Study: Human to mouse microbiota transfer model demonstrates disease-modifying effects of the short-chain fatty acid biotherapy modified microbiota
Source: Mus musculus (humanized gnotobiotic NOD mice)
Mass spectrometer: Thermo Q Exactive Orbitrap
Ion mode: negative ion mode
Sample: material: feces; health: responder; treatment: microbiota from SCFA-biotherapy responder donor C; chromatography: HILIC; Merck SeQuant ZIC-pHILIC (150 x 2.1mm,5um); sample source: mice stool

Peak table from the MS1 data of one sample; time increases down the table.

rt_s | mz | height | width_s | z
492 | 442.1939 | 5.9e5 | 47 | -
492 | 676.3904 | 5.7e5 | 21 | -
492 | 239.1032 | 4.6e5 | 37 | -
493 | 114.0685 | 2.3e6 | 18 | -
493 | 265.0922 | 1.4e6 | 20 | -
493 | 301.0918 | 9.8e5 | 24 | -
493 | 286.1291 | 5.1e5 | 25 | -
493 | 211.0081 | 3.9e5 | 15 | -
493 | 205.0174 | 3.0e5 | 14 | -
494 | 152.0715 | 6.5e5 | 19 | -
494 | 388.1726 | 5.0e5 | 14 | -
494 | 260.0770 | 4.6e5 | 26 | -
494 | 414.1399 | 3.2e5 | 10 | -
495 | 158.0457 | 7.3e5 | 62 | -
495 | 232.0469 | 7.2e5 | 13 | -
495 | 273.0975 | 6.4e5 | 44 | -
495 | 166.0537 | 4.5e5 | 8 | -
495 | 114.5701 | 4.3e5 | 15 | -
495 | 134.0471 | 4.2e5 | 17 | -
495 | 265.0376 | 3.1e5 | 13 | -
496 | 211.0280 | 1.1e6 | 14 | -
496 | 209.0818 | 4.4e5 | 25 | -
496 | 439.1715 | 4.2e5 | 17 | -
496 | 267.0179 | 4.0e5 | 18 | -
496 | 276.1091 | 3.7e5 | 22 | -
496 | 336.1088 | 3.5e5 | 10 | -
496 | 109.0293 | 3.4e5 | 22 | -
496 | 330.1189 | 3.2e5 | 4 | -
497 | 176.0750 | 2.4e6 | 16 | -
497 | 145.0141 | 2.3e6 | 15 | -
497 | 202.0718 | 2.0e6 | 61 | -
497 | 131.0825 | 1.4e6 | 11 | -
497 | 331.0826 | 5.5e5 | 18 | -
497 | 350.1835 | 5.0e5 | 14 | -
497 | 239.0921 | 4.5e5 | 27 | -
497 | 135.0450 | 4.4e5 | 28 | -
497 | 127.0035 | 3.8e5 | 11 | -
497 | 236.0232 | 3.6e5 | 14 | -
497 | 282.0617 | 2.9e5 | 15 | -
498 | 333.1336 | 1.5e6 | 17 | -
